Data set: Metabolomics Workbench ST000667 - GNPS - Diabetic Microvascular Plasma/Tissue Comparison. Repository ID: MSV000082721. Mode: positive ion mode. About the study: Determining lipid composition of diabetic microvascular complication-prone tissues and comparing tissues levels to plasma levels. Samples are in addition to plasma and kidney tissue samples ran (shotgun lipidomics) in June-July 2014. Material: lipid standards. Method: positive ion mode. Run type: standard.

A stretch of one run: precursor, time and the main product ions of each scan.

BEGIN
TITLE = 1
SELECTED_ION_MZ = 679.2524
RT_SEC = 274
m/z (Th), I(rel) %
303.303, 24
304.305, 19
305.302, 7
321.315, 26
322.320, 13
323.319, 16
338.341, 100
339.345, 74
340.348, 92
340.954, 5
341.356, 32
342.087, 8
617.282, 9
679.259, 54
END

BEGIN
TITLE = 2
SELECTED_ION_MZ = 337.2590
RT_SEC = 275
m/z (Th), I(rel) %
59.063, 32
143.116, 18
201.043, 16
214.950, 7
216.950, 81
217.017, 10
234.959, 15
256.965, 33
274.976, 14
277.000, 8
277.031, 28
279.093, 100
295.032, 7
321.310, 11
END

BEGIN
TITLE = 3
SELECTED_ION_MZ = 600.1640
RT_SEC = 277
m/z (Th), I(rel) %
147.066, 8
223.064, 20
262.982, 44
326.968, 8
343.071, 8
400.984, 100
415.037, 38
450.255, 10
477.053, 31
489.053, 89
493.083, 25
505.085, 56
565.079, 11
600.158, 38
END

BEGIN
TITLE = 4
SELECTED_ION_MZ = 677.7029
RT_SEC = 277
m/z (Th), I(rel) %
303.304, 3
304.308, 5
305.311, 3
321.316, 5
322.319, 10
323.322, 5
338.342, 59
339.345, 100
340.347, 54
END

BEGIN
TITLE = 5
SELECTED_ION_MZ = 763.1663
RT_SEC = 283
m/z (Th), I(rel) %
59.063, 14
355.072, 5
356.071, 4
401.988, 2
416.036, 3
476.008, 2
490.055, 4
506.087, 2
564.070, 3
579.106, 3
580.105, 8
728.147, 11
746.156, 3
763.174, 100
END

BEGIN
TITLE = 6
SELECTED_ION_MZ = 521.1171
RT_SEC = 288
m/z (Th), I(rel) %
147.064, 5
195.034, 29
207.032, 32
223.062, 63
225.044, 14
281.051, 100
297.082, 15
299.062, 33
398.903, 7
400.947, 8
400.985, 13
415.041, 14
503.104, 34
521.117, 59
END

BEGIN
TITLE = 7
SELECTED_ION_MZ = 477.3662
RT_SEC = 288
m/z (Th), I(rel) %
59.063, 92
116.969, 5
135.060, 7
195.037, 16
284.919, 5
314.979, 9
326.974, 13
334.991, 5
388.977, 4
416.982, 9
417.040, 10
442.319, 11
460.283, 9
477.369, 100
END

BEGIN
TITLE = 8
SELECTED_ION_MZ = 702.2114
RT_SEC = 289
m/z (Th), I(rel) %
223.064, 32
267.000, 18
281.052, 32
297.083, 23
315.093, 7
341.019, 44
355.070, 94
359.029, 9
371.102, 100
429.089, 85
445.120, 72
519.139, 9
667.176, 27
702.211, 58
END

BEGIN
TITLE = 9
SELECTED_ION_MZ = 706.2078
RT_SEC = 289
m/z (Th), I(rel) %
343.017, 13
357.068, 34
358.068, 16
359.067, 17
373.100, 34
374.100, 14
375.098, 16
431.087, 21
433.085, 18
447.119, 21
448.118, 12
449.116, 19
671.172, 18
706.210, 100
END

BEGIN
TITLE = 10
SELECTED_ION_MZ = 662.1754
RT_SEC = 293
m/z (Th), I(rel) %
135.063, 19
326.965, 10
343.066, 6
388.984, 11
400.984, 100
418.992, 10
463.001, 9
477.049, 46
489.056, 75
539.070, 22
551.067, 41
555.098, 31
567.103, 19
662.174, 66
END

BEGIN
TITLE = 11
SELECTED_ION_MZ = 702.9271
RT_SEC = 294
m/z (Th), I(rel) %
223.063, 28
266.998, 20
281.051, 34
341.018, 43
342.018, 26
355.070, 100
356.071, 67
371.101, 87
372.103, 75
429.088, 58
430.090, 58
445.119, 43
446.121, 66
668.176, 30
END

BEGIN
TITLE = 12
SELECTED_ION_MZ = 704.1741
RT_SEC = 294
m/z (Th), I(rel) %
223.063, 33
341.018, 33
343.017, 41
355.070, 80
356.071, 49
357.068, 100
371.101, 77
372.102, 47
373.099, 99
429.089, 42
431.086, 87
445.121, 41
447.118, 87
669.174, 49
END

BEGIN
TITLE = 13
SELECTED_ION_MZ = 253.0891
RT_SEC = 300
m/z (Th), I(rel) %
59.063, 40
88.938, 3
114.952, 2
116.968, 70
134.979, 6
152.989, 2
195.036, 100
253.089, 12
END

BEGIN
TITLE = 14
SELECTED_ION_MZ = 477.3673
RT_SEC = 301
m/z (Th), I(rel) %
59.063, 81
195.036, 5
284.930, 3
314.987, 2
326.967, 2
334.934, 3
414.992, 2
416.929, 6
416.973, 4
416.990, 3
417.161, 2
442.326, 2
460.275, 7
477.368, 100
END

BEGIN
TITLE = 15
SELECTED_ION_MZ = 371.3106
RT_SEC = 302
m/z (Th), I(rel) %
59.063, 100
116.968, 51
129.055, 20
147.064, 14
195.036, 85
232.984, 21
266.996, 17
268.267, 12
293.001, 15
310.987, 14
311.004, 23
329.008, 26
354.362, 16
371.310, 17
END

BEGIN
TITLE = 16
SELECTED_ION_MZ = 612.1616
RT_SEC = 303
m/z (Th), I(rel) %
207.032, 8
223.064, 23
225.043, 4
265.021, 2
267.000, 12
281.052, 83
285.011, 3
297.082, 46
299.062, 26
355.071, 100
371.101, 41
373.081, 7
595.136, 20
612.163, 73
END

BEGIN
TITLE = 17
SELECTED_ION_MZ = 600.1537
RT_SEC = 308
m/z (Th), I(rel) %
223.063, 26
281.051, 19
297.084, 10
326.966, 10
400.984, 100
415.036, 31
415.245, 9
477.054, 18
489.055, 94
493.081, 39
505.085, 28
565.127, 18
583.130, 55
600.159, 72
END

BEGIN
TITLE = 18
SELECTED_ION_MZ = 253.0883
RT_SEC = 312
m/z (Th), I(rel) %
59.063, 31
88.938, 3
114.952, 3
116.968, 62
134.979, 5
152.990, 2
195.036, 100
253.088, 14
END

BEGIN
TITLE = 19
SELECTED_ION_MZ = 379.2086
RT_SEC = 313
m/z (Th), I(rel) %
149.025, 20
184.995, 15
214.952, 100
217.018, 33
232.970, 28
256.964, 14
257.002, 26
257.971, 14
258.938, 23
258.954, 17
275.069, 25
318.939, 29
319.000, 31
319.013, 29
END

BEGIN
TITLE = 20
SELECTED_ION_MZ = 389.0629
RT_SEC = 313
m/z (Th), I(rel) %
116.968, 29
134.978, 3
152.989, 2
195.036, 100
329.015, 3
371.057, 18
389.067, 8
END

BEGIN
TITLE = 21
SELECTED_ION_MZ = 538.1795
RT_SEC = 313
m/z (Th), I(rel) %
147.068, 9
207.065, 8
223.065, 17
267.001, 24
281.049, 57
285.017, 9
299.070, 34
341.027, 19
355.069, 100
357.085, 12
371.116, 8
429.091, 59
431.117, 12
538.182, 48
END

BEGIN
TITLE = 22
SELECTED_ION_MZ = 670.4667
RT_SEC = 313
m/z (Th), I(rel) %
59.063, 6
59.075, 8
119.085, 11
135.079, 5
239.228, 25
341.021, 11
385.301, 44
481.395, 23
501.347, 18
519.349, 14
519.370, 35
653.436, 100
653.482, 16
670.475, 35
END

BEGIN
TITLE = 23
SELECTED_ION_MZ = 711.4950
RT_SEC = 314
m/z (Th), I(rel) %
59.063, 4
195.039, 5
311.189, 2
604.978, 13
651.152, 13
694.198, 31
711.498, 100
END

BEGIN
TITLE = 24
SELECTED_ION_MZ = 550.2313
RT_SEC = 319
m/z (Th), I(rel) %
133.064, 7
147.081, 10
161.096, 100
266.997, 11
267.034, 11
281.050, 20
283.065, 10
297.085, 5
355.068, 33
369.115, 5
371.099, 8
373.118, 5
533.203, 13
550.229, 89
END

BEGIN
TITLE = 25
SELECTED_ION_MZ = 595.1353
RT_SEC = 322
m/z (Th), I(rel) %
207.041, 7
223.064, 9
265.020, 14
266.998, 8
268.975, 6
281.052, 100
297.082, 55
299.050, 13
299.073, 10
308.877, 7
355.071, 84
368.971, 7
371.102, 13
492.791, 8
END

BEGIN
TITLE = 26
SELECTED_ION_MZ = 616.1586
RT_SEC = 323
m/z (Th), I(rel) %
225.062, 20
281.052, 30
282.052, 26
283.049, 69
284.050, 26
285.046, 22
299.079, 58
300.077, 21
301.063, 35
357.068, 67
358.068, 26
359.067, 33
599.137, 38
616.163, 100
END

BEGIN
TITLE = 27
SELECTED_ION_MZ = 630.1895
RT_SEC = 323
m/z (Th), I(rel) %
207.035, 10
223.063, 35
266.995, 17
281.051, 19
299.067, 17
355.069, 71
356.075, 8
371.099, 72
371.121, 19
373.096, 27
479.942, 8
535.034, 8
585.845, 14
630.191, 100
END

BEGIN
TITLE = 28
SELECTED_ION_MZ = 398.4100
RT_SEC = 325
m/z (Th), I(rel) %
59.063, 100
59.091, 2
149.024, 3
216.946, 3
337.951, 3
340.358, 19
381.346, 3
381.377, 8
398.414, 26
END

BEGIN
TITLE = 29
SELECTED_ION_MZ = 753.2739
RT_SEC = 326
m/z (Th), I(rel) %
59.063, 9
282.049, 3
388.361, 4
568.892, 1
580.073, 2
585.926, 2
629.059, 1
630.997, 4
639.923, 2
646.914, 2
649.029, 2
649.349, 2
753.276, 100
END

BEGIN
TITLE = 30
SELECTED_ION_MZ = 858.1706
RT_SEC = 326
m/z (Th), I(rel) %
135.063, 4
209.083, 2
460.954, 2
462.986, 3
522.968, 3
534.971, 52
596.948, 2
596.990, 26
673.067, 6
685.058, 100
747.070, 2
841.174, 3
858.178, 83
END

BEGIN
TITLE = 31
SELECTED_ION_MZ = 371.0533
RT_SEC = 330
m/z (Th), I(rel) %
59.062, 47
105.004, 6
116.968, 46
129.052, 9
195.036, 65
204.975, 10
232.978, 8
266.978, 7
310.990, 8
311.014, 22
329.005, 20
353.048, 6
355.060, 19
371.052, 100
END

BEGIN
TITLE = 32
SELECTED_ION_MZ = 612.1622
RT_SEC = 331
m/z (Th), I(rel) %
207.032, 7
223.063, 20
225.045, 4
266.998, 6
281.051, 61
297.082, 35
299.061, 15
355.068, 80
371.101, 12
373.080, 6
400.982, 3
505.084, 4
595.133, 11
612.161, 100
END

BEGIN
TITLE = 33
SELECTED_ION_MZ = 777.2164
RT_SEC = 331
m/z (Th), I(rel) %
59.062, 32
281.050, 31
282.050, 32
341.017, 29
355.070, 96
356.069, 85
371.100, 100
372.102, 87
429.089, 37
430.085, 57
445.115, 36
446.119, 61
504.103, 44
742.190, 56
END

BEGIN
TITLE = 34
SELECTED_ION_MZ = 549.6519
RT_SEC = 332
m/z (Th), I(rel) %
59.063, 100
177.109, 12
195.035, 43
195.057, 6
237.080, 7
253.085, 7
END

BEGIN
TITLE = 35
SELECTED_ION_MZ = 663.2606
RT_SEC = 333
m/z (Th), I(rel) %
59.063, 28
469.324, 17
494.942, 8
498.923, 14
498.972, 7
512.953, 7
520.913, 11
538.832, 14
540.876, 7
549.297, 7
556.928, 7
556.992, 7
602.944, 9
663.261, 100
END

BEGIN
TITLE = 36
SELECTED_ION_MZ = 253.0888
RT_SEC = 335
m/z (Th), I(rel) %
59.063, 43
88.938, 4
114.950, 3
116.968, 86
134.979, 9
152.990, 5
195.035, 100
253.091, 13
END

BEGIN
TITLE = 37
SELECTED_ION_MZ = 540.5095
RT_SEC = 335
m/z (Th), I(rel) %
59.060, 8
59.068, 21
89.058, 17
133.090, 33
177.113, 15
256.881, 4
327.204, 36
523.423, 11
523.454, 17
540.507, 100
END

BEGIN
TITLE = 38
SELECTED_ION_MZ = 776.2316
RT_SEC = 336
m/z (Th), I(rel) %
223.064, 26
267.000, 16
281.052, 43
297.083, 28
299.062, 13
341.018, 34
355.070, 66
371.101, 100
429.089, 68
445.120, 64
503.108, 50
519.140, 22
741.194, 37
776.230, 47
END

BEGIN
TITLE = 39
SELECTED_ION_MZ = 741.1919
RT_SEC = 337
m/z (Th), I(rel) %
147.066, 10
149.048, 9
221.086, 8
281.050, 71
299.065, 14
326.970, 7
341.017, 36
355.076, 10
415.040, 22
429.089, 49
503.108, 100
519.141, 11
725.144, 10
741.181, 61
END

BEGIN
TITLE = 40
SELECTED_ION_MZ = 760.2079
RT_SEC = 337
m/z (Th), I(rel) %
281.043, 10
281.058, 12
282.058, 10
341.014, 7
355.074, 7
356.076, 7
371.100, 7
429.087, 12
431.096, 7
446.116, 13
503.100, 12
591.986, 9
742.183, 7
760.215, 100
END

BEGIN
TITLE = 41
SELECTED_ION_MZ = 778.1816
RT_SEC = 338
m/z (Th), I(rel) %
281.052, 46
341.019, 34
355.071, 87
356.072, 56
357.069, 83
371.103, 100
372.104, 59
373.101, 97
429.090, 43
431.089, 65
445.121, 46
447.120, 68
505.107, 60
743.195, 78
END

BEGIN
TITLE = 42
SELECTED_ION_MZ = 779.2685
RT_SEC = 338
m/z (Th), I(rel) %
355.071, 66
356.072, 90
357.070, 90
358.070, 60
371.102, 71
372.103, 93
373.101, 96
374.101, 67
431.088, 50
432.088, 49
447.119, 53
448.120, 54
506.107, 49
744.194, 100
END

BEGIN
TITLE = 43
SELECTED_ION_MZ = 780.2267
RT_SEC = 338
m/z (Th), I(rel) %
355.071, 13
356.071, 14
357.069, 30
358.069, 13
371.102, 13
372.103, 14
373.101, 32
374.100, 14
375.098, 12
431.088, 17
447.119, 17
449.117, 12
745.193, 29
780.229, 100
END

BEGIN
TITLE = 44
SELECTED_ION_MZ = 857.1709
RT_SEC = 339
m/z (Th), I(rel) %
97.076, 7
353.031, 21
595.952, 3
628.815, 4
646.934, 12
649.115, 3
682.997, 11
684.003, 12
684.021, 4
797.153, 100
797.471, 3
END

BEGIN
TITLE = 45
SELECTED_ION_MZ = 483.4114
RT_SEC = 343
m/z (Th), I(rel) %
59.062, 40
89.062, 2
133.086, 7
195.041, 2
256.999, 3
258.938, 2
283.174, 9
283.189, 3
284.177, 13
336.991, 3
378.955, 4
466.380, 5
466.395, 2
483.411, 100
END

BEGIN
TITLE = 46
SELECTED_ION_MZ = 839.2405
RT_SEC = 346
m/z (Th), I(rel) %
59.064, 3
355.075, 3
450.977, 14
540.889, 3
584.943, 2
626.997, 100
804.168, 9
821.023, 37
END

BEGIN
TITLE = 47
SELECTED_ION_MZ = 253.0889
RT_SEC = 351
m/z (Th), I(rel) %
59.063, 37
88.937, 2
114.952, 4
116.968, 70
134.978, 5
152.988, 3
195.036, 100
253.090, 14
END

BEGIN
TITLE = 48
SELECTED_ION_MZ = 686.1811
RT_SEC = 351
m/z (Th), I(rel) %
207.032, 3
223.063, 12
266.999, 11
281.051, 19
285.009, 3
297.082, 9
299.062, 4
341.017, 10
355.070, 100
371.101, 77
373.080, 4
429.086, 21
445.121, 8
686.181, 91
END

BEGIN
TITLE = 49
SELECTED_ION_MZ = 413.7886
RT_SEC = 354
m/z (Th), I(rel) %
86.101, 4
146.875, 3
162.942, 2
232.982, 18
250.993, 7
293.005, 18
311.006, 3
353.949, 4
353.988, 5
354.037, 7
354.371, 4
396.419, 8
404.778, 6
413.793, 100
END

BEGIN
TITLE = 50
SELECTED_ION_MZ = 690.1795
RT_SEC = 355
m/z (Th), I(rel) %
268.997, 5
281.052, 5
283.047, 7
355.069, 8
356.072, 12
357.069, 31
358.068, 15
359.065, 18
371.101, 9
372.100, 8
373.099, 30
374.095, 13
375.093, 17
690.180, 100
END

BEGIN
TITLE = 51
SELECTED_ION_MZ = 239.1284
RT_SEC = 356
m/z (Th), I(rel) %
77.041, 18
105.033, 54
116.970, 51
117.970, 17
120.980, 23
138.001, 12
159.032, 9
162.004, 20
163.074, 100
179.017, 19
180.977, 27
180.999, 13
197.039, 31
239.131, 11
END

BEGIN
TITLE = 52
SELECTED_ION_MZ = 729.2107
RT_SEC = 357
m/z (Th), I(rel) %
59.063, 10
341.015, 7
355.074, 5
356.071, 7
397.074, 4
398.086, 6
429.091, 22
430.087, 32
562.786, 7
648.877, 4
652.132, 19
652.180, 5
694.159, 20
729.204, 100
END

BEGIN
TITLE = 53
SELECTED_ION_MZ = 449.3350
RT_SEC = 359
m/z (Th), I(rel) %
59.063, 100
116.967, 8
195.034, 30
255.103, 7
303.015, 8
344.937, 9
369.306, 9
388.896, 8
388.974, 9
389.002, 7
389.028, 12
405.020, 9
414.294, 10
431.898, 9
END

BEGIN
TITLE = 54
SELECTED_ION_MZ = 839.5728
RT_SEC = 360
m/z (Th), I(rel) %
579.532, 100
822.546, 11
839.576, 15
END

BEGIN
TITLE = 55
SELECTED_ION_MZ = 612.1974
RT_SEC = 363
m/z (Th), I(rel) %
223.064, 12
267.001, 17
281.052, 51
297.083, 9
299.064, 8
341.019, 25
355.068, 100
357.074, 13
371.107, 20
373.088, 6
429.093, 42
431.098, 6
503.113, 15
612.195, 68
END

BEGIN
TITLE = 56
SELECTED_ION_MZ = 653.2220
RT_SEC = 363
m/z (Th), I(rel) %
59.064, 54
221.090, 25
266.989, 8
355.067, 56
356.072, 73
440.868, 5
474.982, 11
486.961, 22
531.028, 6
548.961, 12
566.932, 24
572.867, 6
590.929, 12
653.219, 100
END

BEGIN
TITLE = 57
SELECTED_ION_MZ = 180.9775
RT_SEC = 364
m/z (Th), I(rel) %
62.933, 34
64.928, 52
81.955, 43
97.959, 35
98.977, 31
103.957, 45
121.967, 14
122.942, 26
122.982, 100
139.969, 36
150.984, 46
150.993, 24
163.964, 40
180.976, 25
END

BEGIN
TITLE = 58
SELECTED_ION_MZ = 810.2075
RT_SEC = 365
m/z (Th), I(rel) %
135.061, 4
221.084, 3
281.052, 7
355.069, 5
415.021, 3
415.041, 3
460.952, 13
475.003, 15
549.024, 15
551.073, 4
625.089, 24
637.087, 47
747.923, 3
810.214, 100
END

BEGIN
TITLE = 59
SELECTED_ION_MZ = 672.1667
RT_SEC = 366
m/z (Th), I(rel) %
281.048, 19
281.060, 14
341.022, 16
355.068, 57
357.067, 33
371.099, 19
415.031, 26
475.010, 31
489.052, 15
491.084, 13
563.068, 43
565.091, 21
655.112, 15
672.171, 100
END

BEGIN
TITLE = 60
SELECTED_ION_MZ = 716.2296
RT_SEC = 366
m/z (Th), I(rel) %
221.084, 3
223.060, 5
237.080, 12
266.997, 6
281.052, 9
297.080, 4
341.017, 16
355.071, 37
371.102, 29
429.087, 33
445.120, 22
667.180, 8
681.186, 15
716.230, 100
END

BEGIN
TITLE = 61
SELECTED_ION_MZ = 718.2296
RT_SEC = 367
m/z (Th), I(rel) %
125.000, 3
184.073, 100
185.076, 8
700.578, 2
718.231, 10
END

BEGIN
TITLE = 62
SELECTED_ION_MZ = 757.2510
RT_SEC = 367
m/z (Th), I(rel) %
59.062, 15
161.094, 1
694.898, 7
697.307, 3
739.271, 1
757.248, 100
END

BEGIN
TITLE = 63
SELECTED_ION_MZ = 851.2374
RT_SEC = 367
m/z (Th), I(rel) %
59.063, 6
356.066, 6
372.105, 2
446.116, 3
504.103, 2
520.129, 2
680.497, 2
739.557, 4
791.516, 18
815.526, 2
815.566, 9
816.165, 2
816.201, 2
851.245, 100
END

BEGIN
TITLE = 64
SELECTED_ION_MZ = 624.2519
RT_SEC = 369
m/z (Th), I(rel) %
147.078, 13
161.096, 54
281.052, 17
341.008, 8
355.072, 49
357.086, 10
371.053, 11
371.092, 12
371.110, 14
372.057, 20
429.091, 23
443.165, 5
520.023, 7
624.248, 100
END

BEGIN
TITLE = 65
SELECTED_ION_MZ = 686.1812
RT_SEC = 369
m/z (Th), I(rel) %
207.032, 3
223.063, 12
266.999, 13
281.051, 21
285.010, 4
297.083, 10
299.062, 4
341.018, 3
355.070, 100
371.102, 84
373.081, 7
429.089, 11
669.157, 3
686.181, 48
END

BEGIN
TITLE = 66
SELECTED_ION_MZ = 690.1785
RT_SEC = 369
m/z (Th), I(rel) %
268.995, 6
283.049, 9
299.078, 5
355.070, 15
356.071, 15
357.068, 48
358.069, 20
359.065, 24
371.102, 13
372.102, 13
373.100, 45
374.100, 21
375.096, 27
690.179, 100
END

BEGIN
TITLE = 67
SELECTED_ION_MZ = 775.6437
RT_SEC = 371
m/z (Th), I(rel) %
184.074, 29
717.590, 100
775.645, 13
END

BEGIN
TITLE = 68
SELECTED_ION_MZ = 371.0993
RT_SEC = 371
m/z (Th), I(rel) %
59.063, 34
116.968, 54
129.055, 11
152.987, 8
184.860, 13
195.035, 100
244.933, 8
250.984, 26
266.999, 24
288.944, 8
310.981, 13
310.999, 6
329.007, 27
355.077, 48
END

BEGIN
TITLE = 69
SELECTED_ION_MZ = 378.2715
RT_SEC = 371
m/z (Th), I(rel) %
79.053, 2
98.975, 3
118.917, 2
162.947, 24
180.957, 9
222.021, 3
240.037, 8
246.150, 4
256.966, 4
257.968, 8
264.270, 19
317.959, 3
369.270, 31
378.274, 100
END

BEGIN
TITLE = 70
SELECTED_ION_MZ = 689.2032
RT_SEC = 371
m/z (Th), I(rel) %
223.064, 19
281.052, 24
282.052, 28
283.048, 28
355.069, 63
356.071, 89
357.068, 100
358.068, 95
371.102, 35
372.102, 68
373.100, 71
374.100, 66
431.088, 16
432.086, 22
END

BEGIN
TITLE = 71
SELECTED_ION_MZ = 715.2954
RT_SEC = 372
m/z (Th), I(rel) %
628.979, 100
END

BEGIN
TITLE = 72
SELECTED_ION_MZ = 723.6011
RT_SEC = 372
m/z (Th), I(rel) %
510.511, 1
510.523, 1
516.504, 2
534.527, 1
540.530, 12
558.549, 1
664.524, 29
723.598, 100
END

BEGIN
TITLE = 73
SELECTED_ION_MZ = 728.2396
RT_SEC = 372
m/z (Th), I(rel) %
59.063, 100
60.065, 6
184.073, 25
556.506, 14
680.493, 27
717.589, 67
END

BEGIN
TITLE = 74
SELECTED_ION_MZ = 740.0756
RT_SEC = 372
m/z (Th), I(rel) %
146.981, 3
516.512, 2
556.506, 70
557.508, 8
680.499, 100
681.500, 14
740.076, 7
END

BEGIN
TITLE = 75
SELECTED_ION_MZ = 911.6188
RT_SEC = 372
m/z (Th), I(rel) %
184.073, 17
717.590, 100
911.616, 23
END

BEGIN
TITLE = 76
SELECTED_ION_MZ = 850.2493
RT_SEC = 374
m/z (Th), I(rel) %
223.064, 15
267.000, 12
281.052, 31
297.083, 18
341.019, 30
355.070, 93
371.102, 100
429.089, 58
445.121, 71
503.108, 26
519.140, 16
577.127, 13
815.214, 49
850.250, 77
END

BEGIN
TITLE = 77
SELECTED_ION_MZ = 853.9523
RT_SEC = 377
m/z (Th), I(rel) %
343.017, 24
355.071, 59
356.071, 57
357.069, 100
358.069, 40
359.066, 28
371.102, 42
372.102, 40
373.100, 77
374.100, 31
431.087, 38
447.119, 45
448.119, 23
819.212, 85
END

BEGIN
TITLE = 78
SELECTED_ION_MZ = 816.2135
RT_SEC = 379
m/z (Th), I(rel) %
221.085, 20
222.085, 21
281.053, 27
282.051, 19
299.065, 14
341.020, 8
355.069, 100
356.071, 77
416.033, 12
504.103, 44
577.139, 22
642.094, 17
756.176, 9
799.229, 11
END

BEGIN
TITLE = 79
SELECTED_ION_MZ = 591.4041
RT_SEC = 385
m/z (Th), I(rel) %
59.061, 10
383.038, 4
427.024, 5
531.005, 8
533.350, 100
591.403, 61
END

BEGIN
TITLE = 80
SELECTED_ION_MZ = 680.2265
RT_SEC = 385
m/z (Th), I(rel) %
147.067, 2
149.044, 3
221.084, 3
281.052, 38
299.061, 8
326.967, 7
341.019, 8
355.064, 2
399.008, 2
415.035, 12
503.105, 35
619.933, 1
663.452, 2
680.221, 100
END

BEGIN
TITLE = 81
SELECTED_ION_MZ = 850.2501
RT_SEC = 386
m/z (Th), I(rel) %
223.064, 3
281.051, 7
297.082, 3
341.019, 8
355.069, 35
371.101, 20
429.090, 16
445.119, 16
503.106, 5
519.137, 6
577.130, 4
790.504, 4
815.212, 11
850.250, 100
END

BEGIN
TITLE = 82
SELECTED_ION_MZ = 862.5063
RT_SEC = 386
m/z (Th), I(rel) %
429.088, 3
445.201, 10
463.212, 5
532.234, 32
715.454, 68
733.469, 2
802.487, 100
820.498, 7
END

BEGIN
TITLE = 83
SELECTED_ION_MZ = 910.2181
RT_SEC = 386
m/z (Th), I(rel) %
281.051, 7
355.071, 25
371.105, 9
400.979, 6
429.092, 14
489.055, 9
503.103, 8
505.086, 9
563.083, 7
637.089, 13
653.128, 12
790.490, 6
875.184, 40
910.218, 100
END

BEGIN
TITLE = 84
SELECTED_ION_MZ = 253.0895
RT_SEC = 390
m/z (Th), I(rel) %
59.063, 35
88.938, 3
114.952, 3
116.968, 67
134.978, 5
152.990, 4
195.036, 100
253.089, 11
END

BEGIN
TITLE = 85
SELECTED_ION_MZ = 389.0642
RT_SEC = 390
m/z (Th), I(rel) %
116.968, 28
134.977, 4
152.988, 3
195.035, 100
329.009, 2
371.055, 19
389.063, 7
END

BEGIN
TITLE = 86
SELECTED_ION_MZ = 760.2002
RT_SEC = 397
m/z (Th), I(rel) %
223.064, 6
266.999, 5
281.052, 9
285.010, 1
297.083, 3
299.062, 2
341.018, 10
355.070, 48
359.029, 2
371.102, 51
373.082, 2
429.089, 18
445.120, 19
760.202, 100
END

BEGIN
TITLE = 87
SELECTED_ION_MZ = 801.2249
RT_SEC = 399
m/z (Th), I(rel) %
59.063, 10
217.020, 4
222.013, 32
223.016, 3
411.043, 3
412.049, 7
413.056, 4
579.529, 16
580.543, 2
602.515, 3
607.100, 2
700.487, 4
700.532, 2
801.230, 100
END

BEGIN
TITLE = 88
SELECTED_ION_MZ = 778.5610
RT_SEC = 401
m/z (Th), I(rel) %
223.065, 16
267.002, 10
281.053, 29
297.083, 13
299.068, 6
341.021, 26
355.070, 82
371.101, 89
429.088, 34
445.121, 52
503.102, 6
519.142, 6
579.532, 100
778.565, 20
END

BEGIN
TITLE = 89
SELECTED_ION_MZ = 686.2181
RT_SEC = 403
m/z (Th), I(rel) %
223.064, 8
266.998, 7
281.051, 23
297.079, 5
299.063, 4
341.017, 18
355.070, 63
371.102, 34
429.088, 24
431.084, 3
445.122, 11
503.109, 7
577.121, 3
686.214, 100
END

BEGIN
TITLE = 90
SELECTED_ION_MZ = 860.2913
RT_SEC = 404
m/z (Th), I(rel) %
221.080, 3
355.073, 6
429.087, 14
580.541, 2
651.139, 3
802.469, 6
809.232, 3
824.459, 10
825.248, 75
825.295, 6
826.456, 3
843.246, 8
843.276, 4
860.287, 100
END

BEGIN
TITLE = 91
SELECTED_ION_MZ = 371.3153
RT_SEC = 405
m/z (Th), I(rel) %
59.063, 76
116.967, 57
118.984, 12
129.053, 16
195.035, 100
251.000, 12
259.184, 12
268.944, 12
293.013, 24
294.997, 11
311.003, 19
329.007, 39
353.041, 22
353.922, 9
END
